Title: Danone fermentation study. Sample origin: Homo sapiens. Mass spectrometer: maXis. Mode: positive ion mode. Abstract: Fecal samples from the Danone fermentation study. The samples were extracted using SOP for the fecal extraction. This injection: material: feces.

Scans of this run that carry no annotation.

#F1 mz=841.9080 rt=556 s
87.044 | 25; 158.960 | 33; 226.954 | 100; 430.905 | 29; 566.891 | 38; 820.567 | 33; 821.061 | 38; 839.938 | 35; 840.223 | 25; 840.300 | 21

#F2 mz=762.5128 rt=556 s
101.071 | 7; 157.123 | 3; 175.134 | 5; 226.953 | 16; 362.920 | 4; 740.023 | 3; 759.509 | 4; 760.036 | 12; 760.523 | 9; 762.513 | 100

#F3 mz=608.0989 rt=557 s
81.030 | 100; 226.952 | 66; 247.829 | 67; 329.198 | 87; 389.249 | 76; 409.261 | 74; 539.017 | 74; 605.386 | 99; 605.439 | 96; 608.092 | 93

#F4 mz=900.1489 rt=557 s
226.953 | 100; 284.807 | 25; 362.926 | 27; 447.290 | 25; 737.518 | 29; 841.923 | 29; 842.257 | 41; 880.613 | 29; 880.941 | 32; 900.141 | 62

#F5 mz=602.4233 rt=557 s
81.033 | 34; 90.975 | 32; 158.964 | 30; 226.952 | 100; 267.179 | 31; 284.818 | 36; 294.946 | 33; 362.930 | 48; 599.402 | 44; 599.736 | 33

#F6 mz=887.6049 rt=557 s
115.078 | 15; 186.125 | 16; 226.951 | 66; 244.169 | 14; 482.785 | 13; 777.537 | 13; 842.276 | 17; 884.971 | 13; 885.605 | 14; 887.602 | 100

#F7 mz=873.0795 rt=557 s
87.044 | 5; 226.951 | 8; 566.893 | 5; 849.570 | 8; 850.078 | 9; 850.580 | 6; 870.107 | 8; 870.598 | 12; 871.108 | 6; 873.081 | 100

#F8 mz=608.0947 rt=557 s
117.091 | 51; 186.125 | 41; 226.951 | 100; 267.849 | 29; 351.239 | 40; 387.240 | 39; 389.254 | 71; 554.883 | 29; 563.374 | 31; 605.404 | 57

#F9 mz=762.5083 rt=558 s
158.966 | 12; 226.951 | 23; 237.149 | 5; 284.820 | 4; 352.800 | 5; 363.925 | 5; 740.012 | 6; 759.521 | 5; 760.541 | 9; 762.514 | 100

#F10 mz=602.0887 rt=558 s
90.979 | 26; 158.963 | 51; 226.952 | 100; 362.929 | 48; 409.268 | 35; 598.732 | 25; 599.067 | 32; 599.402 | 38; 599.728 | 25; 600.069 | 44

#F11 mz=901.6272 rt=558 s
117.091 | 16; 226.951 | 23; 362.920 | 13; 872.570 | 12; 873.082 | 10; 880.272 | 10; 880.628 | 10; 880.945 | 15; 899.637 | 17; 901.615 | 100

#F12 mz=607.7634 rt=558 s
81.031 | 81; 117.093 | 100; 244.164 | 64; 255.157 | 75; 325.217 | 71; 380.741 | 62; 447.294 | 81; 505.329 | 62; 604.407 | 65; 605.428 | 61

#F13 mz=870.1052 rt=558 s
87.044 | 37; 226.952 | 83; 820.545 | 21; 827.078 | 25; 849.584 | 100; 850.081 | 94; 850.581 | 61; 851.082 | 22; 866.598 | 25; 870.098 | 56

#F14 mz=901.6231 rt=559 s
226.951 | 28; 563.379 | 7; 737.511 | 8; 841.926 | 7; 872.569 | 22; 873.080 | 23; 873.579 | 8; 880.617 | 15; 899.620 | 10; 901.619 | 100

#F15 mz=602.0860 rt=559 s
90.978 | 20; 117.091 | 16; 158.967 | 34; 186.129 | 24; 226.954 | 100; 362.932 | 37; 389.250 | 21; 599.056 | 18; 599.398 | 33; 599.731 | 32

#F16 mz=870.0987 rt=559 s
87.046 | 50; 158.962 | 23; 226.952 | 69; 820.566 | 31; 849.572 | 90; 850.084 | 100; 850.580 | 50; 851.079 | 26; 866.601 | 18; 870.101 | 75

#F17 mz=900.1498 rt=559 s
117.094 | 27; 226.951 | 100; 737.503 | 31; 841.925 | 27; 842.257 | 28; 872.584 | 57; 873.088 | 26; 880.597 | 30; 880.947 | 36; 900.155 | 85

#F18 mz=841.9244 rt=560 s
117.095 | 5; 158.964 | 5; 226.954 | 23; 362.923 | 5; 820.542 | 6; 821.054 | 5; 821.558 | 6; 839.583 | 5; 840.275 | 9; 841.922 | 100

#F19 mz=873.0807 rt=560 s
226.952 | 4; 566.887 | 2; 820.558 | 2; 849.577 | 8; 850.077 | 7; 850.584 | 4; 870.100 | 10; 870.604 | 7; 871.109 | 2; 873.081 | 100

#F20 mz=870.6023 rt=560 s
87.044 | 37; 226.950 | 74; 362.938 | 18; 566.889 | 20; 820.546 | 21; 821.068 | 20; 849.576 | 100; 850.075 | 79; 850.593 | 31; 870.598 | 61

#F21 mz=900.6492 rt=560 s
117.093 | 36; 186.123 | 26; 226.951 | 70; 505.336 | 30; 563.371 | 41; 679.468 | 26; 737.510 | 28; 872.579 | 40; 880.607 | 27; 900.644 | 100

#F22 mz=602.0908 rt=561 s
90.977 | 31; 117.094 | 20; 158.963 | 36; 226.952 | 100; 362.928 | 36; 380.250 | 38; 389.251 | 22; 599.404 | 46; 599.725 | 48; 600.066 | 19

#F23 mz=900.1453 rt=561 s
226.947 | 38; 447.296 | 27; 505.345 | 34; 563.375 | 48; 679.460 | 47; 841.921 | 31; 853.597 | 29; 872.586 | 44; 880.608 | 31; 900.147 | 100

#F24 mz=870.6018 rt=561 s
87.045 | 37; 226.951 | 58; 821.060 | 19; 821.589 | 17; 827.072 | 20; 849.579 | 100; 850.085 | 83; 850.579 | 47; 851.078 | 28; 870.599 | 73

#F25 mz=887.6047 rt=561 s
117.094 | 11; 158.958 | 9; 175.132 | 10; 226.950 | 19; 331.230 | 12; 505.321 | 9; 737.514 | 11; 853.585 | 9; 864.631 | 8; 887.602 | 100

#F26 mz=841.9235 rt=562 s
158.965 | 3; 200.955 | 3; 226.952 | 11; 322.201 | 3; 634.886 | 4; 806.553 | 5; 821.561 | 4; 839.938 | 6; 840.252 | 8; 841.920 | 100

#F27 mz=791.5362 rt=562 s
158.965 | 12; 216.922 | 31; 226.954 | 53; 747.476 | 15; 764.854 | 12; 765.201 | 29; 769.026 | 12; 769.544 | 11; 787.542 | 18; 791.537 | 100

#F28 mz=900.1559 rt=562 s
226.950 | 100; 352.802 | 46; 362.925 | 51; 389.249 | 53; 621.428 | 37; 841.584 | 44; 872.578 | 37; 873.083 | 34; 880.286 | 43; 880.597 | 44

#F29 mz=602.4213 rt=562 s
158.965 | 100; 226.953 | 86; 244.164 | 28; 247.833 | 30; 265.964 | 18; 362.923 | 28; 389.256 | 20; 467.310 | 19; 599.388 | 21; 599.737 | 39

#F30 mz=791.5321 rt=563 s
158.964 | 6; 226.954 | 22; 243.943 | 6; 252.877 | 6; 764.537 | 7; 764.860 | 11; 788.894 | 7; 789.050 | 16; 789.549 | 7; 791.535 | 100

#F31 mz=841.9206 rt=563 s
226.951 | 18; 362.928 | 5; 764.860 | 4; 806.558 | 5; 820.565 | 7; 822.577 | 5; 839.630 | 4; 839.917 | 6; 840.258 | 11; 841.920 | 100

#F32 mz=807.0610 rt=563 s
158.961 | 11; 226.951 | 32; 265.963 | 10; 430.919 | 10; 783.194 | 12; 804.104 | 11; 804.581 | 8; 805.352 | 8; 805.540 | 23; 807.059 | 100

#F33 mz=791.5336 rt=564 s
158.966 | 15; 206.144 | 7; 216.921 | 11; 226.951 | 22; 764.532 | 6; 765.877 | 6; 768.522 | 13; 788.898 | 7; 789.559 | 6; 791.533 | 100

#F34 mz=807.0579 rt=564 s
158.962 | 13; 226.932 | 7; 226.954 | 16; 430.908 | 8; 764.189 | 7; 782.861 | 7; 783.526 | 6; 804.083 | 7; 805.526 | 13; 807.058 | 100

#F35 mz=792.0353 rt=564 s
99.083 | 5; 157.124 | 7; 158.961 | 5; 216.924 | 6; 226.950 | 5; 420.881 | 6; 488.869 | 5; 789.049 | 16; 789.554 | 16; 792.033 | 100

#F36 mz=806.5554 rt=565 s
158.962 | 5; 226.950 | 26; 362.924 | 6; 430.912 | 6; 634.883 | 5; 785.535 | 5; 802.875 | 10; 804.082 | 8; 804.603 | 5; 806.557 | 100

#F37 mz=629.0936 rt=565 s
90.975 | 12; 184.890 | 7; 226.951 | 34; 609.409 | 14; 609.751 | 11; 610.077 | 12; 625.403 | 10; 625.771 | 6; 625.899 | 8; 629.094 | 100

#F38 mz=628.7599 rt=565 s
90.977 | 4; 117.090 | 6; 158.964 | 8; 226.954 | 15; 227.955 | 3; 354.893 | 3; 609.416 | 4; 609.746 | 6; 626.400 | 3; 628.760 | 100

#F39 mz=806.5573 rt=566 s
158.964 | 7; 226.953 | 33; 362.936 | 5; 430.911 | 6; 498.891 | 5; 783.186 | 6; 802.538 | 4; 802.867 | 9; 804.583 | 6; 806.556 | 100

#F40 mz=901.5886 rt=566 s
158.962 | 6; 226.951 | 12; 430.912 | 5; 841.908 | 5; 873.059 | 6; 878.601 | 14; 879.089 | 7; 880.610 | 7; 899.626 | 16; 901.600 | 100

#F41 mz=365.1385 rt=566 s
90.977 | 9; 158.966 | 11; 184.890 | 2; 226.950 | 14; 227.958 | 2; 243.095 | 3; 252.875 | 2; 363.179 | 2; 363.251 | 2; 365.135 | 100

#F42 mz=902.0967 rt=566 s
226.951 | 13; 878.592 | 9; 879.099 | 9; 879.600 | 4; 880.612 | 6; 880.952 | 6; 899.128 | 10; 899.625 | 9; 900.149 | 7; 902.101 | 100

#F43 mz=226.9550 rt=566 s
90.977 | 100; 108.985 | 2; 125.134 | 3; 130.082 | 3; 144.103 | 5; 158.964 | 37; 184.213 | 4; 187.049 | 3; 225.101 | 3; 226.952 | 3

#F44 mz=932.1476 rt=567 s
158.965 | 5; 226.950 | 18; 430.905 | 5; 901.606 | 9; 902.102 | 10; 902.619 | 7; 903.115 | 5; 929.662 | 7; 930.625 | 26; 932.151 | 100

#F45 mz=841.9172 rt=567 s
226.956 | 17; 362.924 | 10; 430.912 | 4; 525.354 | 5; 566.884 | 5; 806.574 | 5; 807.050 | 5; 820.554 | 8; 840.261 | 8; 841.919 | 100

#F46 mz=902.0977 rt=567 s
226.950 | 7; 430.910 | 3; 878.592 | 8; 879.091 | 6; 880.611 | 5; 899.116 | 7; 899.275 | 4; 899.622 | 12; 900.114 | 4; 902.100 | 100

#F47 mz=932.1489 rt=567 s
226.950 | 6; 362.930 | 4; 880.609 | 4; 901.600 | 15; 902.100 | 11; 902.598 | 10; 929.675 | 4; 930.149 | 4; 930.638 | 18; 932.146 | 100

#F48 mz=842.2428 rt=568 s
226.951 | 19; 430.914 | 7; 583.906 | 5; 783.868 | 7; 820.536 | 5; 839.917 | 9; 840.269 | 12; 840.591 | 8; 840.724 | 5; 842.252 | 100

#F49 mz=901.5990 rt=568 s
87.046 | 4; 226.952 | 7; 878.597 | 8; 879.101 | 7; 879.604 | 3; 880.620 | 3; 899.121 | 7; 899.272 | 3; 899.630 | 9; 901.601 | 100

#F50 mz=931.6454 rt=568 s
226.953 | 7; 362.925 | 2; 901.603 | 8; 902.093 | 8; 902.601 | 6; 903.095 | 2; 928.667 | 2; 929.164 | 3; 929.664 | 3; 931.645 | 100

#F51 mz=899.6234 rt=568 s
87.046 | 31; 158.964 | 41; 226.950 | 47; 842.243 | 42; 842.591 | 30; 849.575 | 38; 878.595 | 100; 879.099 | 100; 879.607 | 65; 899.617 | 82

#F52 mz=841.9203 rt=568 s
226.950 | 23; 362.929 | 3; 430.908 | 3; 566.895 | 4; 679.458 | 4; 807.070 | 3; 807.559 | 4; 839.927 | 4; 840.266 | 6; 841.918 | 100

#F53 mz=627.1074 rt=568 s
117.090 | 31; 158.963 | 32; 175.139 | 24; 226.953 | 100; 305.866 | 23; 352.897 | 22; 362.929 | 24; 487.330 | 20; 563.392 | 22; 624.631 | 24

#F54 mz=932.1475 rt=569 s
226.950 | 6; 430.920 | 2; 901.595 | 9; 902.101 | 9; 902.596 | 6; 929.167 | 8; 929.675 | 5; 930.164 | 5; 930.631 | 18; 932.146 | 100

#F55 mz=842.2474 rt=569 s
226.954 | 16; 362.921 | 5; 430.917 | 4; 583.401 | 4; 783.852 | 3; 839.936 | 6; 840.260 | 7; 840.546 | 4; 840.615 | 9; 842.250 | 100

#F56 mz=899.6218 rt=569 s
87.045 | 35; 226.953 | 62; 841.579 | 25; 842.254 | 26; 850.076 | 27; 878.601 | 100; 879.094 | 90; 879.593 | 67; 880.109 | 29; 899.619 | 92

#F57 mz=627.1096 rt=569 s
90.976 | 23; 117.090 | 37; 186.126 | 31; 215.147 | 39; 226.952 | 100; 267.187 | 20; 420.895 | 21; 563.377 | 21; 621.416 | 30; 621.768 | 24

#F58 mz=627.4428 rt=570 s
117.094 | 35; 158.965 | 97; 186.125 | 37; 206.139 | 34; 226.950 | 100; 247.829 | 41; 273.186 | 30; 305.866 | 39; 389.251 | 40; 420.894 | 30

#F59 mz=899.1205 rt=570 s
87.043 | 28; 226.953 | 73; 841.587 | 20; 841.920 | 28; 855.594 | 21; 878.587 | 99; 879.097 | 100; 879.599 | 76; 895.607 | 20; 899.115 | 63

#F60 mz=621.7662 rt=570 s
216.923 | 15; 226.950 | 25; 247.826 | 19; 302.212 | 18; 438.290 | 15; 495.324 | 15; 618.751 | 64; 619.076 | 40; 619.361 | 100; 619.425 | 35

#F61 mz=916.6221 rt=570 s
87.044 | 8; 101.095 | 9; 215.144 | 12; 226.953 | 21; 233.174 | 8; 795.544 | 11; 894.630 | 9; 913.632 | 9; 914.136 | 9; 916.624 | 100

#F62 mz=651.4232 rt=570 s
158.962 | 9; 337.106 | 100; 338.106 | 26; 628.764 | 69; 629.096 | 67; 629.431 | 63; 629.776 | 12; 648.101 | 10; 648.437 | 14; 649.414 | 13

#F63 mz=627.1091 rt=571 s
117.091 | 28; 157.121 | 25; 215.147 | 38; 226.951 | 100; 248.167 | 45; 271.153 | 25; 438.288 | 26; 496.323 | 25; 503.323 | 25; 621.429 | 38

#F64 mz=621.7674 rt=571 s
117.093 | 35; 186.122 | 26; 216.924 | 21; 573.366 | 25; 618.412 | 22; 618.744 | 71; 619.081 | 57; 619.367 | 100; 619.411 | 62; 619.442 | 44

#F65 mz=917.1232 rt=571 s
117.095 | 11; 158.964 | 9; 226.919 | 9; 226.950 | 34; 321.923 | 13; 388.855 | 10; 895.139 | 11; 914.645 | 11; 915.603 | 18; 917.124 | 100

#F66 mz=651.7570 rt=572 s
226.950 | 8; 337.104 | 100; 338.109 | 11; 379.917 | 8; 628.765 | 78; 629.098 | 87; 629.430 | 46; 629.762 | 22; 648.443 | 13; 649.414 | 9

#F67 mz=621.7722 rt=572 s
99.080 | 23; 215.145 | 37; 226.954 | 33; 248.163 | 28; 267.174 | 24; 325.220 | 30; 618.407 | 26; 618.750 | 59; 619.080 | 67; 619.368 | 100

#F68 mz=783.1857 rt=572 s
87.043 | 7; 107.962 | 6; 158.964 | 8; 226.952 | 22; 430.916 | 7; 653.429 | 6; 764.523 | 7; 767.511 | 8; 781.221 | 7; 783.191 | 100

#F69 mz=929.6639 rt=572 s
226.953 | 72; 389.258 | 52; 561.358 | 38; 737.498 | 52; 738.507 | 37; 850.595 | 37; 880.263 | 36; 901.600 | 50; 902.095 | 72; 929.672 | 100

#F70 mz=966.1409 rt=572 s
226.952 | 31; 294.932 | 7; 362.930 | 16; 430.913 | 11; 930.630 | 9; 931.643 | 94; 932.143 | 100; 932.646 | 51; 933.153 | 19; 933.644 | 10

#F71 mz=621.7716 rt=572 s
117.091 | 17; 215.147 | 25; 226.954 | 22; 247.829 | 21; 409.265 | 16; 618.403 | 20; 618.746 | 35; 619.075 | 34; 619.367 | 100; 619.416 | 55

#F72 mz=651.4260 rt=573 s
337.106 | 100; 338.107 | 31; 628.764 | 73; 629.096 | 85; 629.435 | 78; 629.771 | 17; 647.754 | 9; 648.104 | 12; 648.439 | 26; 649.442 | 18

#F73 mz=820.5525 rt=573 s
90.979 | 6; 226.952 | 43; 447.908 | 6; 798.554 | 14; 816.862 | 6; 817.546 | 7; 817.688 | 8; 818.069 | 6; 818.680 | 7; 820.553 | 100

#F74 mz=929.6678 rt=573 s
117.089 | 32; 216.921 | 38; 226.954 | 59; 447.303 | 32; 563.377 | 35; 679.459 | 42; 737.523 | 28; 795.552 | 37; 901.599 | 33; 929.666 | 100

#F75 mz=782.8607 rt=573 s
158.967 | 15; 226.954 | 27; 331.229 | 12; 447.908 | 12; 720.649 | 15; 764.538 | 18; 779.509 | 18; 780.524 | 18; 781.203 | 12; 782.860 | 100

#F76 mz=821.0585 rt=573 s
226.949 | 9; 362.929 | 7; 673.452 | 7; 787.060 | 7; 797.562 | 14; 798.052 | 8; 817.552 | 7; 818.081 | 10; 818.598 | 9; 821.056 | 100

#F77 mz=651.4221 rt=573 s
226.950 | 14; 337.106 | 100; 338.112 | 34; 628.766 | 65; 629.102 | 72; 629.434 | 38; 629.767 | 21; 648.112 | 18; 648.374 | 12; 648.444 | 34

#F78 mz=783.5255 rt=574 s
87.046 | 14; 226.955 | 21; 362.918 | 8; 764.190 | 7; 767.864 | 9; 779.509 | 12; 780.510 | 7; 781.531 | 15; 781.875 | 12; 783.535 | 100

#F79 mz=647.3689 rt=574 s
226.950 | 11; 337.069 | 10; 337.107 | 100; 410.926 | 10; 421.241 | 8; 628.763 | 61; 629.106 | 46; 629.435 | 15; 629.748 | 11; 647.364 | 85

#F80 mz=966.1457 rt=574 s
200.951 | 13; 226.950 | 24; 337.109 | 11; 930.612 | 15; 931.116 | 14; 931.642 | 100; 932.154 | 99; 932.573 | 13; 932.653 | 91; 933.152 | 37

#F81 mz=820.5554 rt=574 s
226.949 | 17; 235.165 | 6; 488.870 | 6; 515.897 | 5; 764.188 | 8; 797.547 | 5; 798.058 | 9; 816.551 | 8; 818.580 | 6; 820.553 | 100

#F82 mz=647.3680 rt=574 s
174.021 | 9; 216.922 | 17; 243.938 | 16; 337.103 | 100; 474.439 | 9; 628.757 | 46; 629.084 | 37; 629.445 | 12; 645.503 | 13; 647.365 | 97

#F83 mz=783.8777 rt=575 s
158.965 | 9; 226.949 | 23; 780.506 | 11; 781.215 | 9; 781.545 | 19; 781.615 | 7; 781.866 | 8; 782.214 | 15; 782.266 | 9; 783.869 | 100

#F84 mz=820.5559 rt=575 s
158.964 | 4; 226.950 | 17; 488.872 | 5; 583.876 | 4; 768.521 | 7; 797.548 | 8; 798.065 | 9; 818.087 | 7; 818.575 | 12; 820.559 | 100

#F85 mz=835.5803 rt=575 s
90.977 | 15; 99.081 | 11; 158.965 | 25; 226.954 | 71; 362.925 | 24; 430.913 | 14; 566.878 | 12; 699.977 | 11; 783.863 | 19; 835.578 | 100

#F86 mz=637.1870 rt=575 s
117.091 | 12; 158.963 | 28; 226.952 | 98; 247.828 | 22; 362.925 | 34; 430.914 | 38; 634.091 | 20; 634.448 | 20; 635.433 | 11; 637.192 | 100

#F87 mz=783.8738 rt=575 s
87.046 | 11; 226.948 | 8; 243.944 | 10; 780.522 | 8; 781.214 | 12; 781.532 | 12; 781.606 | 10; 781.795 | 7; 781.876 | 17; 783.872 | 100

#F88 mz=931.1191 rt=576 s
226.951 | 6; 901.589 | 5; 907.613 | 6; 908.119 | 7; 908.622 | 4; 909.111 | 3; 928.139 | 6; 928.641 | 7; 929.158 | 12; 931.122 | 100

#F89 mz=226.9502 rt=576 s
83.086 | 4; 90.977 | 100; 91.981 | 4; 97.081 | 3; 158.963 | 41; 159.971 | 3; 171.101 | 2; 184.202 | 5; 210.094 | 2

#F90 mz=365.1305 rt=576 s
90.977 | 14; 158.965 | 9; 184.887 | 3; 191.043 | 1; 226.951 | 16; 228.955 | 1; 252.870 | 1; 320.859 | 1; 363.245 | 1; 365.136 | 100

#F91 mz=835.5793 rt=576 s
99.083 | 8; 158.965 | 8; 226.951 | 49; 362.923 | 14; 430.912 | 16; 467.313 | 8; 496.845 | 9; 498.903 | 9; 833.096 | 9; 835.578 | 100

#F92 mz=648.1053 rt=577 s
158.964 | 8; 226.954 | 10; 337.104 | 63; 628.083 | 8; 628.411 | 7; 628.767 | 22; 629.095 | 19; 629.443 | 7; 646.425 | 19; 648.109 | 100

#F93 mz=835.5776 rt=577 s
158.964 | 15; 226.952 | 28; 362.932 | 9; 389.257 | 8; 430.912 | 15; 525.358 | 7; 795.549 | 8; 833.115 | 8; 833.595 | 11; 835.578 | 100

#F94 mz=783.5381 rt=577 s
158.970 | 8; 226.950 | 14; 677.254 | 6; 748.507 | 7; 763.527 | 5; 779.055 | 5; 780.522 | 14; 781.532 | 10; 781.769 | 6; 783.529 | 100

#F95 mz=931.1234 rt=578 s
87.045 | 3; 226.955 | 3; 901.598 | 2; 907.618 | 7; 908.127 | 6; 908.617 | 6; 928.148 | 6; 928.652 | 8; 929.158 | 7; 931.124 | 100

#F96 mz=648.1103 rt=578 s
226.954 | 6; 302.213 | 4; 337.103 | 39; 628.082 | 6; 628.416 | 5; 628.765 | 12; 629.100 | 15; 629.427 | 4; 646.426 | 9; 648.112 | 100

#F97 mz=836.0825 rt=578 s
117.090 | 10; 158.964 | 15; 226.953 | 54; 430.913 | 26; 467.304 | 8; 566.903 | 11; 783.525 | 12; 833.104 | 10; 833.629 | 9; 836.085 | 100

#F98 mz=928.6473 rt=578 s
87.046 | 40; 226.954 | 46; 252.879 | 23; 878.596 | 15; 907.615 | 100; 908.115 | 83; 908.626 | 58; 909.093 | 19; 909.132 | 19; 928.649 | 87

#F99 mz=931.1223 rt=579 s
87.044 | 3; 226.954 | 4; 907.616 | 7; 908.121 | 8; 908.617 | 3; 909.127 | 2; 928.145 | 8; 928.645 | 10; 929.159 | 5; 931.124 | 100

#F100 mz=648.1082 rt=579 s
158.965 | 3; 226.951 | 7; 267.182 | 4; 337.104 | 37; 338.106 | 3; 628.762 | 9; 629.099 | 3; 629.443 | 3; 646.437 | 5; 648.110 | 100

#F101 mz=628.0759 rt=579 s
90.976 | 11; 117.091 | 5; 158.965 | 4; 185.115 | 4; 226.952 | 9; 447.302 | 4; 621.443 | 4; 625.384 | 4; 625.883 | 4; 628.081 | 100

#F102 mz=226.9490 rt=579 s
90.977 | 100; 91.966 | 2; 144.102 | 2; 158.966 | 33

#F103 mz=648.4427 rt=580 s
117.093 | 3; 337.105 | 24; 338.110 | 4; 628.082 | 3; 628.761 | 4; 629.084 | 3; 629.424 | 2; 646.436 | 6; 646.929 | 3; 648.444 | 100

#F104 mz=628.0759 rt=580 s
87.044 | 9; 90.978 | 7; 158.966 | 9; 216.922 | 9; 226.950 | 39; 325.222 | 8; 612.754 | 6; 625.294 | 7; 625.414 | 8; 628.079 | 100

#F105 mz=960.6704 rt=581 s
218.921 | 4; 226.954 | 12; 621.418 | 4; 930.617 | 23; 931.123 | 26; 931.628 | 15; 932.126 | 6; 958.179 | 8; 958.682 | 8; 960.668 | 100

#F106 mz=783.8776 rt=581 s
117.091 | 12; 226.953 | 17; 244.181 | 7; 301.168 | 6; 362.930 | 16; 768.204 | 6; 780.515 | 8; 781.537 | 11; 782.221 | 8; 783.875 | 100

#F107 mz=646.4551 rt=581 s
158.964 | 33; 186.123 | 40; 226.951 | 38; 305.865 | 35; 325.229 | 44; 337.110 | 100; 447.297 | 69; 563.378 | 39; 643.923 | 34; 646.461 | 54

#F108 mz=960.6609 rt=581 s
226.953 | 7; 907.615 | 2; 930.623 | 8; 931.117 | 12; 931.625 | 6; 932.128 | 3; 957.655 | 5; 958.184 | 6; 958.678 | 5; 960.664 | 100

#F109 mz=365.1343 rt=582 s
90.976 | 13; 91.980 | 1; 158.963 | 14; 226.950 | 16; 227.963 | 2; 228.915 | 1; 244.101 | 1; 298.963 | 1; 363.243 | 2; 365.135 | 100

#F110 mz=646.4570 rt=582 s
81.033 | 23; 90.976 | 30; 117.089 | 42; 228.815 | 21; 244.166 | 39; 247.831 | 40; 313.200 | 24; 337.103 | 100; 371.242 | 25; 563.380 | 25

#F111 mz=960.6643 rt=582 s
226.952 | 7; 930.615 | 10; 931.115 | 5; 931.625 | 6; 932.116 | 2; 938.984 | 2; 957.991 | 2; 958.184 | 5; 958.684 | 5; 960.663 | 100

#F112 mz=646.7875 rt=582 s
158.963 | 43; 226.952 | 40; 248.163 | 34; 267.176 | 25; 305.871 | 32; 306.205 | 25; 337.104 | 100; 447.298 | 29; 563.375 | 25; 646.782 | 49

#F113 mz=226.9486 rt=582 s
90.977 | 100; 158.964 | 34; 159.961 | 3; 184.208 | 2

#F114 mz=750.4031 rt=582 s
158.968 | 8; 226.955 | 8; 693.346 | 19; 709.381 | 100; 710.385 | 43; 711.305 | 6; 711.379 | 64; 712.379 | 11; 713.392 | 7; 747.492 | 17

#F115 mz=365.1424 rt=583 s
90.977 | 100; 123.044 | 8; 158.962 | 56; 163.055 | 7; 226.950 | 81; 227.954 | 9; 228.947 | 6; 243.098 | 9; 250.877 | 7; 363.246 | 15

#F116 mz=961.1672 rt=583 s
226.949 | 5; 930.627 | 5; 931.108 | 4; 931.629 | 4; 957.675 | 2; 958.184 | 4; 958.690 | 5; 959.195 | 3; 959.654 | 12; 961.169 | 100

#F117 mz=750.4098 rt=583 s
226.951 | 8; 521.223 | 5; 693.352 | 15; 695.345 | 9; 709.379 | 100; 710.384 | 51; 711.377 | 49; 712.381 | 16; 747.492 | 12; 748.503 | 5

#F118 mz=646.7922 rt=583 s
81.032 | 68; 158.966 | 34; 226.951 | 57; 247.833 | 37; 291.217 | 46; 337.102 | 100; 438.284 | 40; 545.368 | 36; 563.379 | 63; 644.489 | 39
